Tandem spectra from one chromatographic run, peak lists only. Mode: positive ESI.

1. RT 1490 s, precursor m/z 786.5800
# > 70 %
769.7838
# 30–70 %
768.8480
# ≤ 10 %
184.1876 / 601.7795 / 674.7489 / 767.9586 / 770.6511

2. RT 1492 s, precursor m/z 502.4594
# > 70 %
390.4742
# ≤ 10 %
140.1527 / 251.2536 / 391.4213 / 439.4169 / 457.4943 / 483.6764 / 484.5463 / 485.5212

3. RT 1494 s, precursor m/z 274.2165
# > 70 %
257.2883
# 30–70 %
218.1827 / 239.1938
# 10–30 %
161.9202 / 204.2270 / 217.2188
# ≤ 10 %
91.0256 / 148.1223 / 152.1973 / 177.9932 / 184.1025 / 203.1905 / 211.2545 / 219.9012 / 233.1927 / 255.3087 / 258.1438 / 259.2166 / 270.3186

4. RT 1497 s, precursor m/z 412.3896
# > 70 %
357.4016
# 30–70 %
367.3765
# 10–30 %
217.2420 / 235.2577 / 287.3416 / 291.3007 / 301.3348 / 368.3741 / 371.3885
# ≤ 10 %
137.1646 / 156.0260 / 163.0793 / 185.2254 / 193.2233 / 311.7477 / 349.7754 / 366.4469 / 369.4301

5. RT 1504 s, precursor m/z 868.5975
# > 70 %
227.2391 / 851.8099
# 10–30 %
309.3610 / 755.7656 / 756.7998
# ≤ 10 %
199.2009 / 227.9624 / 271.3240 / 310.3431 / 359.4344 / 431.4756 / 475.5084 / 487.5645 / 531.4828 / 644.6717 / 683.9265 / 781.8605 / 783.0983 / 850.8793

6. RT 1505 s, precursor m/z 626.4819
# > 70 %
283.2630
# 10–30 %
514.3729
# ≤ 10 %
133.0858

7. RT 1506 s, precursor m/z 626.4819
# > 70 %
609.6414
# 30–70 %
514.5732
# 10–30 %
283.3471
# ≤ 10 %
608.6769 / 610.2845

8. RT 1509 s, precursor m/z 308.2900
# > 70 %
180.1707
# 30–70 %
189.2154 / 280.3476
# 10–30 %
97.8910 / 121.0106 / 136.8955 / 167.1865 / 252.0970

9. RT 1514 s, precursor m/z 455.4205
# > 70 %
213.2261
# 10–30 %
213.8806 / 399.4270 / 436.7778
# ≤ 10 %
138.0968 / 255.2176 / 311.3169 / 324.7183 / 333.4107 / 365.4494 / 367.4496 / 381.4710 / 394.7062 / 398.7655 / 419.4619 / 440.0403

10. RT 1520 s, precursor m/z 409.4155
# > 70 %
391.4559
# 30–70 %
140.1540
# 10–30 %
287.3320 / 392.4352
# ≤ 10 %
149.0674 / 163.1456 / 349.4291 / 352.7126 / 353.3583 / 367.4041 / 381.4402

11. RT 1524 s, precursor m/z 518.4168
# > 70 %
406.4460
# 10–30 %
321.3867 / 458.6623 / 500.5919 / 501.5096
# ≤ 10 %
149.1665 / 209.1799 / 346.4274 / 402.4696 / 407.2573 / 459.5210 / 473.4577 / 499.8692 / 509.9839

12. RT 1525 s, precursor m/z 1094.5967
# > 70 %
777.6117
# 30–70 %
493.4390 / 625.4751 / 909.8185
# 10–30 %
341.2614
# ≤ 10 %
494.8582 / 569.4485 / 609.4932 / 778.3762 / 909.1514 / 981.9900 / 983.0972 / 1008.1134 / 1009.8530 / 1033.9453 / 1075.9541 / 1076.9705 / 1077.8396

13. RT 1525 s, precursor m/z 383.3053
# > 70 %
327.3914
# 10–30 %
261.3064 / 309.3689
# ≤ 10 %
138.1099 / 139.1730 / 163.2053 / 171.1948 / 183.1768 / 185.1342 / 187.2393 / 197.2052 / 239.3007 / 257.2305 / 258.0442 / 299.3583 / 347.4236 / 354.6530

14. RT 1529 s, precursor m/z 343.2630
# > 70 %
217.2612
# 30–70 %
287.3439
# 10–30 %
189.2362
# ≤ 10 %
215.2488 / 231.2168 / 269.2990 / 326.3614

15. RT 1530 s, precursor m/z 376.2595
# > 70 %
358.3932
# 30–70 %
293.3024 / 302.3265
# 10–30 %
359.3772
# ≤ 10 %
109.1400 / 113.1196 / 123.0627 / 145.1096 / 236.2213 / 292.3630 / 306.3401 / 308.3699 / 319.3189 / 320.3744 / 330.7600 / 341.3438 / 348.4319

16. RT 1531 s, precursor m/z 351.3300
# > 70 %
151.1680 / 295.3220
# 30–70 %
137.1653 / 149.1587 / 163.1542 / 193.2001 / 205.2462 / 229.2924 / 253.3148 / 294.0473 / 319.3750 / 334.3931
# 10–30 %
125.1470 / 147.1556 / 240.2484

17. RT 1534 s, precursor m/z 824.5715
# > 70 %
227.2185
# 30–70 %
807.7399
# 10–30 %
171.1406
# ≤ 10 %
199.1723 / 227.9629 / 309.3842 / 431.3760 / 475.4471 / 487.5154 / 531.5887 / 806.6436

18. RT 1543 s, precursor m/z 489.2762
# > 70 %
433.3602
# 10–30 %
415.3433 / 471.5068
# ≤ 10 %
359.2788 / 434.0742 / 470.8049

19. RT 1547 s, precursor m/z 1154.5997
# > 70 %
956.9822 / 1095.0312 / 1137.8961
# 30–70 %
534.4171 / 870.6841 / 886.6359 / 898.7605 / 951.9729 / 1038.5735 / 1041.9858 / 1043.1176 / 1067.8818 / 1080.5952 / 1108.1270 / 1123.8573
# 10–30 %
517.7839 / 604.1215 / 967.0005 / 971.0228 / 1049.9683 / 1069.7220 / 1136.7211

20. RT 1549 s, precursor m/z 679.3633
# > 70 %
184.1624
# 30–70 %
567.6053
# 10–30 %
621.3499 / 647.7534 / 661.7409
# ≤ 10 %
185.1607 / 475.6702 / 518.5480 / 558.7734 / 566.6886 / 568.3285 / 574.6959 / 603.6275 / 604.7574 / 605.5676 / 616.8665 / 619.8661 / 623.6691 / 632.8409 / 646.7023 / 660.8224 / 662.7111

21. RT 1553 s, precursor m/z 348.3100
# > 70 %
151.1427 / 331.3585
# 10–30 %
154.2013 / 222.2723 / 235.2647 / 249.2666 / 264.3148 / 285.1763 / 290.3076 / 292.2536
# ≤ 10 %
136.0679 / 137.1626 / 138.1275 / 166.1653 / 167.1328 / 175.1975 / 183.1650 / 207.1458 / 232.2541 / 271.2213 / 289.2971 / 316.3647

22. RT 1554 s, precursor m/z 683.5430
# > 70 %
369.1821 / 627.2831
# 30–70 %
571.2208 / 599.2524
# 10–30 %
181.0256 / 283.1088 / 313.1196 / 543.1894
# ≤ 10 %
195.0351 / 249.1443 / 259.1100 / 339.1752 / 353.1505 / 404.2748 / 417.2859 / 485.3483 / 516.4031 / 541.4059 / 582.2414 / 597.4703 / 638.3177 / 655.3173

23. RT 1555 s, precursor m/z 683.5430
# > 70 %
627.5344
# 10–30 %
429.2807 / 571.4952 / 628.4683 / 653.8129 / 665.7032
# ≤ 10 %
355.2764 / 369.3860 / 427.3629 / 516.6822 / 530.7020 / 597.6368 / 599.4989 / 607.7360 / 623.7428 / 625.7026 / 638.5294 / 647.7106 / 655.6313 / 666.4737

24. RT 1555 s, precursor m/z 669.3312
# > 70 %
369.1828 / 613.2692
# 30–70 %
557.2065 / 669.3317
# 10–30 %
181.0259
# ≤ 10 %
245.0936 / 283.1092 / 301.1563 / 313.1201 / 501.1436

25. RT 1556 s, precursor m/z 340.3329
# > 70 %
322.3418
# 10–30 %
280.3345 / 323.2674
# ≤ 10 %
137.1718 / 193.2343 / 198.2490 / 238.2589 / 281.3362 / 285.2655 / 323.8994

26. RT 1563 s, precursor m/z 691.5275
# > 70 %
379.4273
# 30–70 %
453.4883
# 10–30 %
435.4264 / 573.7192 / 578.6911 / 579.6791 / 673.7236

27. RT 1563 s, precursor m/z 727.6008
# > 70 %
543.3997 / 544.4033 / 669.3306
# 30–70 %
613.2679
# 10–30 %
146.9814 / 369.1819 / 667.4019
# ≤ 10 %
106.9179 / 114.8630 / 140.1430 / 157.9538 / 158.9116 / 184.0733 / 251.2368 / 312.7632 / 331.9799 / 366.8789 / 418.8042 / 428.1937 / 543.4962 / 709.8955 / 727.6000

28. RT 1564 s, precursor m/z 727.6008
# > 70 %
669.5658
# 30–70 %
667.5908 / 668.6554
# ≤ 10 %
471.5560 / 475.2888 / 543.6201 / 544.7108 / 615.7869 / 628.8486 / 653.7874 / 670.5104 / 671.6644 / 708.8584 / 709.7211

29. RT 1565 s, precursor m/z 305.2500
# > 70 %
287.3269
# 30–70 %
135.0989 / 165.1574 / 175.2048 / 203.1832
# 10–30 %
151.1101 / 163.1195 / 179.1657 / 217.2488
# ≤ 10 %
123.1077 / 137.1048 / 189.2394 / 191.2316 / 193.1309 / 205.1086 / 221.2568 / 235.2981 / 263.2747

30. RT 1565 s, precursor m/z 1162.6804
# > 70 %
199.1691 / 227.2000
# 30–70 %
228.2041
# 10–30 %
200.1733 / 432.8347 / 514.2367 / 597.5816 / 635.1381 / 847.7174 / 967.4346
# ≤ 10 %
95.0290 / 220.0036 / 285.1685 / 339.2447

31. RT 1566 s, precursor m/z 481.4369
# > 70 %
463.5428
# 10–30 %
425.4938 / 464.5510
# ≤ 10 %
151.1797 / 229.2415 / 239.2724 / 335.7667 / 369.4553 / 420.6618 / 422.8512 / 434.6681 / 437.6776 / 438.7861 / 448.6975 / 451.7711

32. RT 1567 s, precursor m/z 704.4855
# > 70 %
184.1400
# 10–30 %
184.8706 / 435.4462 / 629.8323 / 630.7496
# ≤ 10 %
436.4842 / 591.6322 / 592.7007 / 645.7215 / 646.7131 / 673.8464 / 685.8047 / 686.7906 / 687.7882

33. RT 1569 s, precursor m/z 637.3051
# > 70 %
581.2415
# 30–70 %
525.1797
# 10–30 %
184.0731 / 337.0236 / 393.0860 / 637.3030
# ≤ 10 %
147.1168 / 295.1937 / 301.2112 / 313.2047 / 469.1163

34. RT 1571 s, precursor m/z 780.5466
# > 70 %
227.2675
# 30–70 %
171.2225 / 763.7845
# 10–30 %
227.9217 / 721.7583 / 763.1517
# ≤ 10 %
431.3883 / 475.5268 / 531.6850 / 597.7629 / 720.9733 / 722.6403 / 762.2332

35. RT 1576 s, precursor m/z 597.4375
# > 70 %
580.6310
# 10–30 %
579.6873
# ≤ 10 %
537.6627 / 539.6403 / 541.5664 / 578.9002 / 581.5111

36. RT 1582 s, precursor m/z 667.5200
# > 70 %
580.4105
# 30–70 %
496.3528
# 10–30 %
524.3479 / 543.4000 / 667.5182
# ≤ 10 %
376.2587

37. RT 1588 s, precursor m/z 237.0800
# > 70 %
195.0984
# 10–30 %
195.8132
# ≤ 10 %
135.0558 / 177.1653 / 179.1378

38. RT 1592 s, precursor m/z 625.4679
# > 70 %
496.3523 / 580.4100
# 10–30 %
376.2592 / 524.3476
# ≤ 10 %
375.2525 / 412.2940 / 440.2901

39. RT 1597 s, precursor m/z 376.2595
# > 70 %
358.4161
# 30–70 %
293.2623
# 10–30 %
149.1964 / 302.2755 / 320.3474 / 359.4364
# ≤ 10 %
151.1357 / 193.2355 / 207.2322 / 219.2437 / 231.2840 / 258.3031 / 287.2160 / 291.3252 / 319.3475

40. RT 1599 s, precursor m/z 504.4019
# > 70 %
392.4563
# 30–70 %
377.3444 / 378.3322 / 487.5085
# 10–30 %
138.1846 / 251.1700 / 361.3113 / 364.4252 / 391.4685 / 459.4815 / 485.5841
# ≤ 10 %
209.2303 / 252.2574 / 347.3887 / 365.4214 / 443.4608 / 445.5237 / 447.5452 / 448.5373 / 461.5493 / 469.5603 / 472.7122

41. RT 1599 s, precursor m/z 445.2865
# > 70 %
389.2242
# 30–70 %
445.2866
# ≤ 10 %
225.1272 / 333.1611

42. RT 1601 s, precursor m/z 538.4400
# > 70 %
426.4291 / 521.4109
# 30–70 %
520.6646
# 10–30 %
505.3102
# ≤ 10 %
281.2091 / 282.2199 / 283.2108 / 314.2815 / 408.4648 / 427.2909 / 473.7078 / 475.5171 / 477.7405 / 480.5301 / 492.5141 / 519.7885 / 522.0773

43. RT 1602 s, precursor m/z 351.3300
# > 70 %
193.1920 / 207.1996 / 294.0326
# 30–70 %
111.0583 / 125.1547 / 137.1699 / 177.2064 / 189.2304 / 221.2651 / 249.3121 / 334.3123
# 10–30 %
121.0598 / 139.1586 / 141.1423 / 153.0281 / 183.1000 / 223.2844 / 294.7804

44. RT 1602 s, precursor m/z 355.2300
# > 70 %
299.2943
# ≤ 10 %
103.1029 / 175.1448 / 233.2711 / 300.1214 / 338.4182

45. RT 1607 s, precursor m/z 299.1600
# > 70 %
149.0596
# ≤ 10 %
121.0283 / 299.1641

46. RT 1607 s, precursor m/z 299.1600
# > 70 %
149.1395 / 243.2041
# ≤ 10 %
244.0623

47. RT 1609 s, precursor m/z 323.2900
# > 70 %
287.3545
# 30–70 %
123.1047
# 10–30 %
137.1490 / 141.0416 / 155.1290 / 175.1516 / 181.1716 / 191.2246 / 221.1152 / 239.2996
# ≤ 10 %
139.1480 / 149.1779 / 163.2099 / 195.2090 / 209.2316

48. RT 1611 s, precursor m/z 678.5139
# > 70 %
678.5142
# 10–30 %
184.0732 / 566.3889 / 646.4882
# ≤ 10 %
133.0859 / 309.2789 / 388.3310 / 427.3543 / 470.4085 / 474.3921 / 475.3994 / 500.4060 / 501.4158 / 517.4097 / 524.3917 / 534.3635 / 556.4689 / 557.4768 / 573.4717 / 603.4708 / 631.5142 / 663.4896

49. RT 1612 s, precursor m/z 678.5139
# > 70 %
566.6180
# 30–70 %
646.7188
# 10–30 %
517.5897 / 557.6951 / 573.6998 / 631.7686
# ≤ 10 %
184.1781 / 475.5724 / 524.6052 / 534.6392 / 555.6419 / 565.7504 / 567.2219 / 575.7468 / 586.6866 / 603.7289 / 615.7815 / 660.7845 / 661.6979 / 663.8046

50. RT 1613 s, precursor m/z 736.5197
# > 70 %
719.7228
# 30–70 %
171.2043
# 10–30 %
718.9596
# ≤ 10 %
172.0240 / 227.9900 / 431.5270 / 487.5830 / 581.6360 / 654.6775 / 676.1180 / 717.9426

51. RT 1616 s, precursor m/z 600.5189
# > 70 %
488.5485
# 10–30 %
376.3968 / 446.5197
# ≤ 10 %
334.3299 / 487.7491 / 528.6056 / 582.6745 / 583.5766 / 585.7478

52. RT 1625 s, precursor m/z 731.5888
# > 70 %
619.4651 / 731.5903
# 30–70 %
533.4044
# 10–30 %
465.3419 / 577.4665 / 645.5280
# ≤ 10 %
98.0965 / 184.0731 / 466.3495 / 490.3515 / 516.4018 / 546.4122 / 563.4019 / 589.4659 / 618.4537 / 658.5362

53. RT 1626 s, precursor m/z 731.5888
# > 70 %
619.7208
# 10–30 %
533.6108 / 645.7498
# ≤ 10 %
466.5537 / 577.6891 / 578.6742 / 618.8680

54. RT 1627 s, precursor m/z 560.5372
# > 70 %
447.6514 / 542.6423
# 30–70 %
140.1196 / 543.5900
# 10–30 %
205.2237 / 497.4682 / 504.6630 / 515.0132 / 515.6764 / 524.6245 / 541.7513 / 544.6995
# ≤ 10 %
140.8780 / 337.3709 / 444.7034 / 475.7793 / 481.6960 / 484.4632 / 486.6793 / 503.6780 / 516.7781 / 525.6219

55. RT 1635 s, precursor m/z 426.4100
# > 70 %
408.4958
# 30–70 %
370.3452 / 409.4519
# 10–30 %
363.4220 / 366.4272 / 369.4413 / 407.4704
# ≤ 10 %
296.3531 / 321.3861 / 331.2330 / 341.3807 / 353.4128 / 370.9999 / 380.7255 / 391.4370 / 394.4783 / 396.4108 / 398.4818

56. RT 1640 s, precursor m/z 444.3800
# > 70 %
388.4131 / 427.4497
# 30–70 %
318.3917 / 386.4593
# 10–30 %
312.3541 / 317.7710 / 324.3468 / 328.6812 / 353.4340 / 380.7421 / 384.3391 / 385.4501 / 389.2536 / 401.8260 / 408.7369 / 414.6811 / 435.3064
# ≤ 10 %
207.1631 / 326.6874

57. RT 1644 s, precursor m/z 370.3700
# > 70 %
342.3638
# 10–30 %
340.3581 / 341.3611 / 352.3574
# ≤ 10 %
95.0854 / 97.1013 / 106.9151 / 109.1012 / 111.1162 / 121.1024 / 123.1172 / 135.1159 / 256.2644 / 282.3173 / 309.3144 / 324.3217 / 325.3331 / 328.0814

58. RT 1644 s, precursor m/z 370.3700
# > 70 %
353.3699
# 30–70 %
314.3506 / 329.2089
# 10–30 %
195.0236 / 295.3239 / 310.6978 / 328.2464 / 336.3903
# ≤ 10 %
163.1685 / 218.2378 / 287.3188 / 315.0865

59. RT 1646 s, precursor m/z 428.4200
# > 70 %
372.2239
# 30–70 %
297.2784
# 10–30 %
371.2204 / 410.3989
# ≤ 10 %
97.1011 / 109.1006 / 115.0384 / 118.0856 / 125.1312 / 163.9288 / 245.2038 / 280.2652 / 298.3109 / 311.2928 / 331.2316 / 342.6634 / 372.3933 / 381.3545 / 393.3393

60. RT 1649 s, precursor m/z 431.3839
# > 70 %
244.2289
# 10–30 %
173.1797 / 413.4773
# ≤ 10 %
181.2247 / 191.2465 / 209.2394 / 227.2881 / 242.8900 / 245.2692 / 321.0487 / 375.4470 / 385.4473 / 386.3330

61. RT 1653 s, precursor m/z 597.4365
# > 70 %
580.6170
# 30–70 %
579.6761
# 10–30 %
541.3926
# ≤ 10 %
290.2537 / 471.5748 / 509.6188 / 512.5919 / 519.8746 / 521.6801 / 523.6527 / 534.7717 / 537.6689 / 539.6207 / 542.0764 / 552.7122 / 561.5994 / 562.7458 / 565.5568 / 572.5391 / 573.3957 / 578.9816 / 581.6815

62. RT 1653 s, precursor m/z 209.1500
# > 70 %
191.2337
# 10–30 %
149.1711
# ≤ 10 %
95.1188 / 107.0964 / 125.1189 / 131.1088 / 153.1440 / 167.0893 / 192.2005

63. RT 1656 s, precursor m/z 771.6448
# > 70 %
659.7719 / 753.7665
# 30–70 %
711.7594
# 10–30 %
385.4634 / 519.5481 / 581.8311 / 630.7310 / 631.7648 / 632.7434 / 639.7381 / 647.2361 / 658.8973 / 697.8124 / 712.9335 / 713.8644 / 726.8252 / 727.7688 / 735.6195 / 739.7832 / 754.6237
# ≤ 10 %
579.9959 / 762.3511

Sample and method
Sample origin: Homo sapiens
MS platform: LTQ Orbitrap Velos
Preparation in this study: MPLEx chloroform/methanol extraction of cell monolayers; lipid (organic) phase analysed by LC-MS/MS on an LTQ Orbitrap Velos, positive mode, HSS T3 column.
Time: 24 h
Material: primary human airway epithelial cells
Method: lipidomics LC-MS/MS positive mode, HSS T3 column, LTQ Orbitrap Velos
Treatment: mock infection
Data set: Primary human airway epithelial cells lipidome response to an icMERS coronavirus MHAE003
